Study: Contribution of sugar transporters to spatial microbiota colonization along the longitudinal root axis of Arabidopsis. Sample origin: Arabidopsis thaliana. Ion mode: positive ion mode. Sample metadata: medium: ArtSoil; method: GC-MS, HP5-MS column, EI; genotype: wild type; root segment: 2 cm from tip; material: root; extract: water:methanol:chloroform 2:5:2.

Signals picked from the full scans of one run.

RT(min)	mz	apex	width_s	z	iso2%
8.29	190.165	5.4e3	2	1	-
8.29	91.051	3.0e3	2	-	-
8.32	132.079	1.9e4	2	-	-
8.32	130.060	5.3e3	2	-	-
8.32	144.043	4.1e3	2	-	-
8.33	71.083	4.4e3	2	1	-
8.33	85.098	4.6e3	2	1	-
8.34	117.034	1.9e4	1	-	-
8.34	201.124	1.7e4	2	1	6
8.34	129.033	5.4e3	2	-	-
8.34	201.124	1.6e4	1	1	6
8.34	118.040	2.6e3	1	-	-
8.36	110.018	3.7e3	2	-	-
8.36	207.026	2.5e3	10	-	-
8.36	228.059	5.7e3	1	-	-
8.38	131.083	6.6e3	1	-	-
8.38	130.065	5.4e3	5	-	-
8.39	186.089	3.9e3	1	1	8
8.39	103.017	4.3e3	1	-	-
8.42	143.084	2.6e3	1	-	-
8.42	131.080	4.1e3	2	-	-
8.44	110.018	3.2e3	2	-	-
8.44	86.039	1.7e4	1	1	5
8.44	100.055	1.6e4	1	-	-
8.44	133.044	7.0e3	2	-	-
8.45	259.072	3.7e3	1	-	-
8.50	158.132	1.4e4	1	-	-
8.51	71.083	1.1e4	2	-	-
8.51	85.098	7.0e3	2	-	-
8.51	83.083	2.5e3	1	-	-
8.53	373.080	1.6e4	1	1	22
8.53	88.057	2.8e3	2	-	-
8.53	175.056	2.2e4	1	-	-
8.53	195.991	2.1e4	1	-	-
8.53	60.030	1.9e4	1	-	-
8.53	159.061	1.7e4	1	1	-
8.53	229.026	1.7e4	1	-	-
8.53	103.968	1.6e4	1	-	-
8.53	116.060	1.6e4	1	-	-
8.53	91.051	1.4e4	1	-	-
8.53	130.068	1.3e4	2	-	-
8.53	175.977	1.2e4	1	-	-
8.53	86.974	1.2e4	2	-	-
8.53	137.972	1.2e4	1	-	-
8.53	305.308	1.1e4	1	-	-
8.53	163.967	9.5e3	1	-	-
8.53	121.982	8.2e3	2	-	-
8.53	128.062	7.6e3	1	-	-
8.53	174.084	7.1e3	2	-	-
8.53	311.063	6.5e3	2	-	-
8.53	87.022	6.3e3	1	-	-
8.53	73.330	5.6e3	2	-	-
8.53	224.057	5.4e3	1	-	-
8.53	102.039	5.1e3	1	-	-
8.53	263.123	5.0e3	1	-	-
8.53	176.058	5.0e3	1	-	-
8.53	62.010	4.6e3	1	-	-
8.53	99.020	4.4e3	1	-	-
8.53	96.003	4.0e3	2	-	-
8.53	236.959	3.7e3	2	-	-
8.53	359.036	3.5e3	1	-	-
8.53	111.975	3.3e3	1	-	-
8.53	73.393	3.3e3	1	-	-
8.53	114.029	3.1e3	1	-	-
8.53	230.025	2.8e3	1	-	-
8.53	99.058	2.7e3	1	-	-
8.53	219.240	2.6e3	1	-	-
8.53	85.044	2.3e4	1	-	-
8.53	145.046	2.3e4	1	1	-
8.53	223.071	2.2e4	1	-	-
8.53	181.952	2.1e4	1	-	-
8.53	87.060	2.1e4	1	-	-
8.53	239.061	2.0e4	1	1	-
8.53	302.307	2.0e4	1	-	-
8.53	253.987	1.8e4	1	-	-
8.53	119.994	1.7e4	2	-	-
8.53	177.982	1.7e4	1	-	-
8.53	179.969	1.3e4	1	-	-
8.53	175.001	1.3e4	1	-	-
8.53	165.966	1.3e4	1	-	-
8.53	160.984	1.3e4	1	-	-
8.53	90.941	1.2e4	1	-	-
8.53	287.032	1.1e4	1	-	-
8.53	138.980	1.1e4	1	-	-
8.53	66.019	1.1e4	2	-	-
8.53	78.025	1.1e4	41	-	-
8.53	306.946	1.0e4	1	-	-
8.53	297.048	1.0e4	1	-	-
8.53	101.992	1.0e4	1	-	-
8.53	154.985	1.0e4	1	-	-
8.53	100.991	9.6e3	1	-	-
8.53	308.951	9.5e3	2	-	-
8.53	251.978	9.2e3	1	-	-
8.53	238.971	9.0e3	1	-	-
8.53	120.026	7.9e3	2	-	-
8.53	317.237	7.6e3	1	-	-
8.53	78.989	7.1e3	1	-	-
8.53	108.951	6.6e3	1	-	-
8.53	62.999	6.3e3	1	-	-
8.53	237.045	6.3e3	1	-	-
8.53	387.131	6.1e3	1	-	-
8.53	198.968	6.1e3	1	-	-
8.53	105.976	5.8e3	1	-	-
8.53	106.012	5.7e3	1	-	-
8.53	143.034	5.2e3	1	-	-
8.53	154.006	5.0e3	1	-	-
8.53	162.049	4.8e3	1	-	-
8.53	158.972	4.7e3	2	-	-
8.53	282.026	4.7e3	1	-	-
8.53	73.373	4.2e3	1	-	-
8.53	83.029	4.2e3	1	-	-
8.53	326.961	4.1e3	1	-	-
8.53	107.964	3.3e3	1	-	-
8.53	96.994	3.2e3	2	-	-
8.53	87.973	3.2e3	1	-	-
8.53	86.045	3.0e3	2	-	-
8.53	295.033	2.9e3	1	-	-
8.53	239.971	2.7e3	1	-	-
8.53	89.950	2.7e3	1	-	-
8.53	161.978	2.6e3	1	-	-
8.53	92.994	2.5e3	2	-	-
8.54	241.041	5.5e3	1	-	-
8.54	134.505	2.9e3	1	-	-
8.54	236.956	2.7e3	2	-	-
8.58	175.056	2.8e3	1	1	-
8.59	217.100	3.1e3	2	-	-
8.60	71.083	2.7e3	2	-	-
8.63	181.002	1.4e4	1	1	5
8.63	154.988	1.4e4	1	-	-
8.63	162.993	5.8e3	2	1	-
8.63	164.974	2.8e3	1	-	-
8.63	136.977	3.6e3	2	-	-
8.65	228.059	4.0e3	1	-	-
8.65	110.018	2.5e3	4	-	-
8.66	71.083	2.9e3	2	-	-
8.66	183.042	2.8e3	2	-	-
8.68	341.007	6.9e3	2	1	23
8.68	429.075	3.6e3	2	1	26
8.69	231.079	2.6e3	1	-	-
8.70	180.042	1.1e4	2	1	-
8.70	136.053	7.2e3	2	-	-
8.70	106.026	2.9e3	2	-	-
8.74	130.064	1.4e4	2	-	-
8.74	117.068	7.1e3	2	-	-
8.74	146.094	3.9e3	1	-	-
8.74	132.044	2.7e3	2	-	-
8.74	158.130	8.6e3	1	1	-
8.74	219.103	6.4e3	1	1	-
8.75	71.083	2.7e3	2	-	-
8.77	102.070	5.0e3	1	-	-
8.79	142.100	5.8e3	1	-	-
8.80	343.004	3.9e3	1	1	-
8.81	69.067	3.4e3	2	-	-
8.85	207.026	2.5e3	11	-	-
8.89	117.037	3.4e3	1	-	-
8.89	249.124	6.9e3	1	-	-
8.90	86.040	1.6e4	1	1	5
8.90	276.117	9.5e3	1	1	15
8.90	100.054	9.1e3	1	-	-
8.90	133.043	8.1e3	2	-	-
8.90	250.121	3.4e3	1	1	-
8.90	69.067	3.1e3	2	-	-
8.91	61.009	5.0e3	2	-	-
8.91	72.037	3.9e3	2	-	-
8.91	116.026	2.7e3	2	-	-
8.91	172.050	1.2e4	1	-	-
8.91	129.033	1.1e4	1	-	-
8.91	173.056	5.6e3	1	-	-
8.91	150.048	5.6e3	2	-	-
8.91	151.040	2.9e3	2	-	-
8.91	113.037	2.9e3	1	-	-
8.91	218.108	2.5e3	1	-	-
8.97	205.011	3.3e3	2	-	-
8.97	310.961	1.6e4	1	1	23
8.97	345.003	1.6e4	1	-	-
8.97	433.072	1.4e4	2	1	-
8.97	250.965	1.2e4	1	-	-
8.97	190.995	1.2e4	2	-	-
8.97	413.044	1.0e4	2	1	33
8.97	266.991	9.6e3	1	1	24
8.97	294.932	8.8e3	2	-	-
8.97	359.018	7.0e3	2	1	21
8.97	133.041	6.0e3	1	-	-
8.97	397.013	5.2e3	2	1	-
8.97	322.996	4.7e3	2	-	-
8.97	117.019	4.6e3	2	-	-
8.97	328.973	4.6e3	1	1	-
8.97	236.948	4.6e3	1	-	-
8.97	222.931	4.4e3	1	-	-
8.97	192.992	4.3e3	1	-	-
8.97	380.984	3.8e3	1	-	-
8.97	308.957	3.5e3	1	-	-
8.97	251.964	3.3e3	1	-	-
8.97	399.022	3.0e3	2	1	-
8.97	176.980	2.8e3	2	-	-
8.97	295.932	2.7e3	2	-	-
8.97	248.981	8.1e3	2	-	-
8.97	339.002	3.4e3	2	1	-
8.97	346.002	3.3e3	1	-	-
9.01	69.067	3.2e3	3	-	-
